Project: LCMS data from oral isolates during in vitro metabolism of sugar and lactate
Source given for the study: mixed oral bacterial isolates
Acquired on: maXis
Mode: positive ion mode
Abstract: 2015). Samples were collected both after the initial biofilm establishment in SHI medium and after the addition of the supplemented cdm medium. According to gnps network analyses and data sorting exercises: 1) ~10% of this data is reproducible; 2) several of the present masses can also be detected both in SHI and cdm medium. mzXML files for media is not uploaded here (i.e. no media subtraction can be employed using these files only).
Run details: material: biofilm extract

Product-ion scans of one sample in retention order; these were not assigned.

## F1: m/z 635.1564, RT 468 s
msms:
  - [133.0844, 9]
  - [431.0545, 12]
  - [460.0361, 10]
  - [536.5644, 9]
  - [557.1606, 17]
  - [614.1806, 12]
  - [615.1768, 12]
  - [616.1750, 100]
  - [617.1727, 27]
  - [618.1855, 14]
  - [628.1169, 12]
  - [632.1889, 10]
  - [633.1718, 21]
  - [635.1471, 80]

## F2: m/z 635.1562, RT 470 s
msms:
  - [487.9318, 9]
  - [496.5284, 11]
  - [557.1691, 11]
  - [571.1792, 16]
  - [575.1652, 9]
  - [576.1409, 12]
  - [609.0066, 10]
  - [614.1757, 23]
  - [616.1725, 100]
  - [617.1781, 26]
  - [618.1858, 18]
  - [622.3095, 9]
  - [626.1481, 9]
  - [635.1503, 86]

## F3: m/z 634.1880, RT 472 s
msms:
  - [307.0028, 12]
  - [338.0236, 11]
  - [412.2855, 14]
  - [437.9241, 11]
  - [438.3990, 11]
  - [498.1474, 17]
  - [504.1005, 12]
  - [504.1586, 14]
  - [556.1554, 12]
  - [557.1657, 11]
  - [557.4814, 12]
  - [616.1727, 100]
  - [617.1723, 74]
  - [632.1770, 11]

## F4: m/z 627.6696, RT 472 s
msms:
  - [324.9330, 16]
  - [344.8635, 15]
  - [438.3365, 13]
  - [533.9307, 14]
  - [557.1601, 15]
  - [558.1470, 15]
  - [573.1292, 14]
  - [586.4653, 17]
  - [594.1726, 16]
  - [595.1677, 23]
  - [614.1971, 24]
  - [616.1720, 100]
  - [617.1749, 43]
  - [618.1804, 17]

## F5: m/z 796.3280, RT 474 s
msms:
  - [371.1158, 12]
  - [397.9895, 10]
  - [492.0155, 12]
  - [557.1432, 9]
  - [614.1719, 9]
  - [616.1766, 100]
  - [617.1803, 52]
  - [618.1871, 19]
  - [623.2682, 9]
  - [647.1020, 13]
  - [672.1255, 14]
  - [696.1373, 9]
  - [697.6294, 10]
  - [714.0889, 10]

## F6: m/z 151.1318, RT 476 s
msms:
  - [93.0697, 3]
  - [109.9795, 2]
  - [119.0632, 2]
  - [120.0811, 6]
  - [123.0660, 2]
  - [134.0976, 24]
  - [135.1044, 100]
  - [136.1068, 10]
  - [151.1308, 17]

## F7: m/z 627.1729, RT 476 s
msms:
  - [171.1354, 13]
  - [270.9267, 18]
  - [410.9572, 14]
  - [441.7180, 16]
  - [517.2053, 13]
  - [521.1404, 26]
  - [522.1505, 16]
  - [529.6077, 15]
  - [602.7806, 13]
  - [616.1752, 100]
  - [617.1787, 13]
  - [624.0255, 65]
  - [625.0375, 14]
  - [625.2672, 13]

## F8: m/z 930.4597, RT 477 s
msms:
  - [135.0107, 11]
  - [311.2015, 12]
  - [376.9701, 13]
  - [504.0335, 10]
  - [614.1647, 10]
  - [616.1734, 100]
  - [617.1819, 57]
  - [618.1757, 20]
  - [619.2186, 9]
  - [619.9340, 9]
  - [678.1397, 10]
  - [722.2650, 11]
  - [793.5869, 9]
  - [807.0257, 10]

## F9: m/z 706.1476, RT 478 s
msms:
  - [429.9807, 13]
  - [497.0518, 14]
  - [539.5279, 14]
  - [602.0315, 15]
  - [616.1741, 100]
  - [617.1812, 38]
  - [622.0278, 18]
  - [644.0124, 39]
  - [644.9938, 18]
  - [646.1352, 14]
  - [660.1462, 26]
  - [661.1287, 16]
  - [678.1457, 20]
  - [679.1664, 17]

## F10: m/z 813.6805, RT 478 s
msms:
  - [125.0010, 6]
  - [184.0717, 32]
  - [515.3782, 8]
  - [557.1665, 7]
  - [558.1704, 7]
  - [566.9235, 6]
  - [616.1745, 100]
  - [616.5678, 6]
  - [617.1776, 38]
  - [635.6508, 6]
  - [721.0938, 7]
  - [727.6016, 6]
  - [766.1086, 6]
  - [813.6883, 14]

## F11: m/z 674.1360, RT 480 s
msms:
  - [437.1972, 8]
  - [451.2806, 7]
  - [522.1707, 7]
  - [522.2085, 15]
  - [557.1636, 20]
  - [558.1724, 20]
  - [614.1769, 11]
  - [616.1729, 100]
  - [617.1807, 40]
  - [618.1779, 17]
  - [655.5891, 7]
  - [663.9828, 7]
  - [672.2796, 8]
  - [674.1362, 9]

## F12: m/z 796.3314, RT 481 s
msms:
  - [119.0871, 9]
  - [321.9516, 8]
  - [334.0653, 9]
  - [379.2378, 10]
  - [437.1902, 20]
  - [438.1949, 11]
  - [478.8788, 8]
  - [557.1538, 13]
  - [599.3992, 9]
  - [614.1844, 13]
  - [616.1732, 100]
  - [617.1779, 64]
  - [618.1807, 18]
  - [656.1467, 9]
